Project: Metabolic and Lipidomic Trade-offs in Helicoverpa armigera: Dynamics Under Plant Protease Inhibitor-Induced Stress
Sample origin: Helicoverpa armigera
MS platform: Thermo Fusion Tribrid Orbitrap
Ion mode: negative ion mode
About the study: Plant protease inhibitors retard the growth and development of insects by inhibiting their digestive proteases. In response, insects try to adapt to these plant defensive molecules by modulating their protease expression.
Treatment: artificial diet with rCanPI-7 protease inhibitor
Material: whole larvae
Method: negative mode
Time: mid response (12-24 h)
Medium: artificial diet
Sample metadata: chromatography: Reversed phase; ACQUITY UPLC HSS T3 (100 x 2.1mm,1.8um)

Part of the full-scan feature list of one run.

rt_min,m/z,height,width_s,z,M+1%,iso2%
13.63,774.7999,1.5e4,29,-,-,-
13.63,840.7901,1.4e4,31,-,-,-
13.63,560.8085,1.2e4,36,-,-,-
13.63,964.7905,1.2e4,28,-,-,-
13.63,673.8759,1.2e4,36,-,-,-
13.63,852.8159,1.2e4,32,-,-,-
13.63,842.7875,1.1e4,21,-,-,-
13.63,873.6707,1.0e4,20,-,-,-
13.66,568.8402,5.3e4,62,1,9,55
13.66,782.8317,5.1e4,34,-,-,-
13.66,860.8475,4.0e4,36,-,-,-
13.66,521.9137,3.8e4,66,-,-,-
13.66,1008.8001,3.8e4,14,1,58,29
13.66,648.8533,3.8e4,38,-,-,-
13.66,638.8246,2.6e4,32,-,-,-
13.66,706.8121,1.9e4,34,-,-,-
13.66,928.8351,1.9e4,34,-,-,-
13.66,784.8285,1.5e4,36,-,-,-
13.66,813.6395,1.5e4,9,-,-,-
13.66,527.8716,1.4e4,36,-,-,-
13.66,595.8591,1.3e4,51,-,-,-
13.66,764.7711,9.6e3,18,-,-,-
13.66,456.1055,9.3e3,34,-,-,-
13.66,269.1395,9.1e3,69,-,-,-
13.66,380.2720,8.9e3,47,-,-,-
13.69,502.8496,3.2e4,62,-,-,-
13.69,818.6282,2.7e4,19,1,34,-
13.69,443.8973,1.6e4,61,-,-,-
13.69,405.2030,1.4e4,64,-,-,-
13.69,1103.6092,9.9e3,17,-,-,-
13.69,686.6228,9.8e3,9,-,-,-
13.69,662.8305,9.3e3,54,-,-,-
13.72,696.6518,4.7e4,12,1,52,13
13.72,899.6473,4.5e4,21,-,-,-
13.72,468.8967,2.9e4,70,-,-,-
13.72,1132.5883,2.1e4,23,-,-,-
13.72,766.6936,1.8e4,10,1,53,-
13.72,1035.6218,1.2e4,17,1,53,-
13.72,771.6917,1.1e4,9,-,-,-
13.75,928.6262,8.3e4,22,1,52,16
13.75,996.6135,3.9e4,21,1,50,15
13.75,1064.6006,2.7e4,21,1,50,-
13.75,967.6343,2.0e4,21,1,52,-
13.75,740.6784,2.0e4,14,1,68,-
13.75,770.6883,1.2e4,12,-,-,-
13.75,709.6549,1.1e4,12,-,-,-
13.75,903.6139,8.9e3,22,-,-,-
13.78,836.6298,1.1e4,22,-,-,-
13.81,900.6501,2.3e4,24,-,-,-
13.81,850.6104,1.3e4,21,-,-,-
13.81,1133.5916,9.3e3,17,-,-,-
13.84,708.6512,1.7e4,16,-,-,-
13.87,794.6221,8.2e4,14,1,59,19
13.87,835.6272,3.1e4,22,-,-,-
13.87,332.9219,1.2e4,73,-,-,-
13.89,710.6678,1.6e4,10,1,56,-
13.89,912.6695,1.3e4,20,1,51,-
13.89,755.6772,1.2e4,12,-,-,-
13.89,992.8046,1.1e4,9,1,56,-
13.89,312.9729,1.1e4,97,-,-,-
13.89,980.6184,9.8e3,30,1,70,-
13.92,844.6438,6.7e4,23,1,57,22
13.92,912.6311,2.2e4,19,1,61,19
13.92,784.7041,1.9e4,10,1,38,-
13.92,459.8842,1.6e4,60,-,-,-
13.92,391.8967,1.3e4,66,-,-,-
13.92,490.8237,1.3e4,31,-,-,-
13.92,754.6937,1.1e4,13,1,54,-
13.92,410.9569,9.8e3,57,-,-,-
13.95,401.9254,3.3e4,66,-,-,-
13.95,722.6672,3.0e4,11,1,37,-
13.95,409.3112,1.8e4,81,1,34,-
13.95,435.8939,1.6e4,71,-,-,-
13.95,439.8884,1.4e4,70,-,-,-
13.95,318.9520,1.3e4,69,-,-,-
13.95,752.6780,1.2e4,10,1,58,-
13.95,1158.6035,9.8e3,24,-,-,-
13.98,720.5853,2.6e4,8,-,-,-
13.98,424.8335,1.1e4,54,-,-,-
13.98,875.6860,8.9e3,25,-,-,-
14.01,385.9387,3.6e4,69,1,41,-
14.01,1022.6289,2.1e4,23,-,-,-
14.01,325.1843,1.5e4,89,-,-,-
14.01,253.1445,1.5e4,119,-,-,-
14.03,833.6759,5.0e4,21,1,51,17
14.03,901.6629,1.5e4,19,1,55,-
14.06,954.6417,4.0e4,23,-,-,-
14.06,249.9639,1.6e4,73,-,-,-
14.06,230.8999,1.1e4,55,-,-,-
14.08,724.6830,2.0e4,13,1,54,-
14.08,1090.6159,1.2e4,26,1,67,-
14.08,794.7246,1.1e4,13,1,66,-
14.10,361.1632,4.3e4,82,1,23,-
14.12,955.6451,2.2e4,23,-,-,-
14.12,299.9191,2.0e4,78,-,-,-
14.12,768.7094,1.5e4,14,1,60,-
14.12,1023.6318,1.3e4,24,-,-,-
14.17,444.8910,7.0e4,66,-,-,-
14.17,783.7087,1.6e4,13,-,-,-
14.17,429.1506,1.4e4,78,-,-,-
